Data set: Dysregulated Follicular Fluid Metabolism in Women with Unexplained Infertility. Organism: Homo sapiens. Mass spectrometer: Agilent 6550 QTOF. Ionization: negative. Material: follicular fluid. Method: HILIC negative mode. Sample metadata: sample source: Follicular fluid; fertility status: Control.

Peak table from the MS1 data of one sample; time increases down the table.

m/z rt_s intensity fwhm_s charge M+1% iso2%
843.0114 1077 4.8e2 10 - - -
140.9716 1078 1.4e3 101 - - -
137.8875 1078 1.4e3 42 - - -
847.6320 1078 6.4e2 44 - - -
596.9827 1078 5.8e2 47 - - -
629.3709 1078 5.7e2 28 - - -
817.1300 1078 5.3e2 23 - - -
959.0088 1078 4.8e2 14 - - -
716.5828 1078 4.7e2 17 - - -
132.8952 1079 1.4e3 129 - - -
309.0430 1079 1.0e3 37 - - -
624.9917 1079 6.0e2 31 - - -
705.0022 1079 5.5e2 10 - - -
628.9804 1079 5.4e2 13 - - -
592.9947 1079 5.2e2 20 - - -
688.9924 1079 5.1e2 15 - - -
927.0177 1079 4.9e2 24 - - -
886.9988 1079 4.8e2 31 - - -
125.9417 1081 7.2e2 49 - - -
620.9906 1081 6.0e2 22 - - -
802.9969 1081 5.7e2 21 - - -
590.9894 1081 5.6e2 12 - - -
655.0010 1081 5.4e2 33 - - -
867.0082 1081 5.1e2 23 - - -
966.9930 1081 5.0e2 19 - - -
957.0006 1081 4.9e2 17 - - -
842.1223 1083 1.3e3 201 - - -
485.1712 1083 9.6e2 45 - - -
431.0792 1083 9.2e2 84 - - -
738.9935 1083 7.1e2 25 - - -
195.9704 1083 6.4e2 65 - - -
255.0388 1083 6.4e2 16 - - -
879.0144 1083 5.8e2 12 - - -
735.4395 1083 5.4e2 14 - - -
249.9696 1083 5.1e2 13 - - -
728.9930 1083 5.1e2 31 - - -
700.9819 1083 4.9e2 20 - - -
845.0138 1083 4.7e2 19 - - -
773.5557 1083 4.7e2 24 - - -
690.9845 1086 6.9e2 23 - - -
816.9958 1086 6.6e2 40 - - -
365.0366 1086 6.3e2 12 - - -
849.0050 1086 6.0e2 40 - - -
961.0127 1086 5.7e2 14 - - -
689.0063 1086 5.3e2 16 - - -
783.0120 1086 5.2e2 21 - - -
652.9972 1086 5.2e2 35 - - -
841.1258 1088 1.0e3 221 - - -
386.1321 1088 8.2e2 10 - - -
377.0807 1088 7.1e2 15 - - -
949.0024 1088 6.3e2 24 - - -
731.0009 1088 6.2e2 30 - - -
686.9907 1088 6.0e2 15 - - -
495.2928 1088 5.3e2 47 - - -
897.0016 1088 4.7e2 11 - - -
473.1565 1089 7.7e2 13 - - -
642.9898 1089 6.7e2 30 - - -
360.1242 1089 6.5e2 26 - - -
843.0015 1089 5.9e2 11 - - -
162.8351 1089 5.7e2 44 - - -
929.0060 1089 5.5e2 18 - - -
455.1637 1089 5.4e2 17 - - -
684.9902 1089 5.2e2 23 - - -
822.9974 1089 5.1e2 16 - - -
530.9875 1089 5.0e2 9 - - -
792.5164 1089 4.8e2 46 - - -
913.0096 1089 4.7e2 26 - - -
443.1596 1090 7.8e2 55 - - -
631.4930 1090 6.7e2 107 - - -
425.0759 1090 6.7e2 30 - - -
720.9953 1090 6.3e2 26 - - -
813.0121 1090 6.1e2 27 - - -
809.0007 1090 6.0e2 35 - - -
488.1592 1090 6.0e2 21 - - -
821.0018 1090 5.8e2 32 - - -
664.9884 1090 5.7e2 17 - - -
899.0067 1090 5.6e2 11 - - -
712.9916 1090 5.5e2 45 - - -
883.0087 1090 5.4e2 43 - - -
776.9987 1090 5.3e2 29 - - -
683.0009 1090 4.7e2 21 - - -
768.9970 1091 6.6e2 42 - - -
839.0016 1091 6.6e2 42 - - -
833.0018 1091 5.6e2 30 - - -
907.0015 1091 5.6e2 35 - - -
881.0003 1091 5.5e2 39 - - -
727.0023 1091 5.1e2 11 - - -
801.1207 1092 1.6e3 240 - - -
313.0923 1092 6.9e2 53 - - -
751.0010 1092 6.3e2 36 - - -
731.0186 1092 6.3e2 11 - - -
742.9957 1092 6.0e2 29 - - -
433.1644 1092 5.7e2 28 - - -
404.1327 1092 5.7e2 22 - - -
981.0012 1092 5.6e2 19 - - -
100.9230 1092 5.4e2 20 - - -
869.0073 1092 5.4e2 37 - - -
893.0104 1092 5.3e2 17 - - -
763.0081 1092 5.3e2 20 - - -
821.5552 1092 4.6e2 20 - - -
370.1110 1094 8.7e2 104 - - -
289.0613 1094 8.4e2 63 - - -
765.0095 1094 6.6e2 29 - - -
804.9913 1094 6.6e2 65 - - -
757.0022 1094 5.9e2 9 - - -
592.9889 1094 5.2e2 28 - - -
496.9878 1094 5.0e2 24 - - -
576.9828 1094 4.9e2 13 - - -
431.1621 1097 9.3e2 45 - - -
415.0511 1097 6.5e2 48 - - -
813.1317 1097 6.4e2 29 - - -
436.0608 1097 6.2e2 13 - - -
790.9945 1097 6.1e2 25 - - -
353.1870 1097 5.9e2 17 - - -
644.9926 1097 5.7e2 13 - - -
560.9944 1097 5.3e2 25 - - -
943.0066 1097 5.2e2 32 - - -
594.9959 1097 4.9e2 25 - - -
971.0120 1097 4.8e2 33 - - -
901.0009 1097 4.7e2 16 - - -
439.2725 1099 9.0e2 156 - - -
796.9973 1099 7.0e2 13 - - -
857.0005 1099 7.0e2 38 - - -
895.0097 1099 6.4e2 26 - - -
118.9228 1099 5.4e2 21 - - -
654.9899 1099 5.4e2 19 - - -
965.0110 1099 5.3e2 62 - - -
669.0058 1099 5.2e2 9 - - -
999.0194 1099 4.9e2 18 - - -
811.0040 1099 4.7e2 19 - - -
457.1755 1100 1.0e3 59 - - -
327.1942 1100 9.7e2 28 - - -
190.9935 1100 8.0e2 86 - - -
433.1570 1100 6.5e2 19 - - -
698.9955 1100 6.3e2 48 - - -
682.9829 1100 5.8e2 12 - - -
670.9907 1100 5.8e2 18 - - -
897.0085 1100 5.7e2 15 - - -
502.1916 1100 5.6e2 8 - - -
558.9827 1100 5.6e2 21 - - -
649.0134 1101 7.6e2 15 - - -
383.1690 1101 6.3e2 47 - - -
840.9974 1101 6.2e2 28 - - -
667.0074 1101 6.2e2 31 - - -
836.9988 1101 6.1e2 68 - - -
510.9953 1101 5.5e2 14 - - -
898.9931 1101 5.3e2 15 - - -
570.9891 1101 4.9e2 7 - - -
384.1263 1102 8.3e2 110 - - -
801.0068 1102 8.1e2 61 - - -
662.9909 1102 7.4e2 39 - - -
806.9956 1102 6.4e2 37 - - -
847.0015 1102 6.4e2 46 - - -
947.0140 1102 6.3e2 54 - - -
949.0188 1102 5.8e2 11 - - -
547.0661 1102 5.5e2 18 - - -
154.9426 1102 5.3e2 13 - - -
139.0005 1102 5.3e2 22 - - -
367.0509 1102 5.2e2 20 - - -
959.0075 1102 4.9e2 11 - - -
542.9929 1102 4.8e2 24 - - -
215.9893 1102 4.6e2 14 - - -
397.2197 1102 4.6e2 23 - - -
433.1602 1103 7.4e2 39 - - -
845.0163 1103 6.6e2 15 - - -
861.0055 1103 6.5e2 28 - - -
442.0641 1103 6.4e2 15 - - -
779.0026 1103 6.4e2 41 - - -
853.0008 1103 6.3e2 31 - - -
465.0527 1103 6.2e2 17 - - -
651.0016 1103 6.2e2 20 - - -
825.0028 1103 5.6e2 48 - - -
859.0116 1103 5.5e2 57 - - -
783.0044 1103 5.3e2 18 - - -
991.0213 1103 5.2e2 18 - - -
344.1025 1103 4.9e2 22 - - -
420.1077 1103 4.9e2 5 - - -
811.3648 1103 4.8e2 15 - - -
275.0453 1105 1.4e3 50 - - -
289.0566 1105 8.1e2 28 - - -
372.1045 1105 7.8e2 44 - - -
722.9840 1105 7.0e2 30 - - -
720.9900 1105 6.8e2 23 - - -
792.9942 1105 6.5e2 57 - - -
797.0090 1105 6.4e2 34 - - -
360.0931 1105 6.1e2 11 - - -
546.9910 1105 5.7e2 14 - - -
680.9991 1105 5.5e2 14 - - -
772.9797 1105 5.5e2 20 - - -
608.9803 1105 4.8e2 6 - - -
443.0906 1107 1.0e3 70 - - -
828.9973 1107 6.3e2 32 - - -
746.9998 1107 6.1e2 57 - - -
727.0094 1107 5.7e2 25 - - -
783.3725 1107 5.5e2 55 - - -
481.1217 1107 5.3e2 12 - - -
955.0111 1107 5.2e2 54 - - -
709.0724 1110 1.7e3 115 - - -
387.0920 1110 8.1e2 131 - - -
638.9856 1110 6.7e2 16 - - -
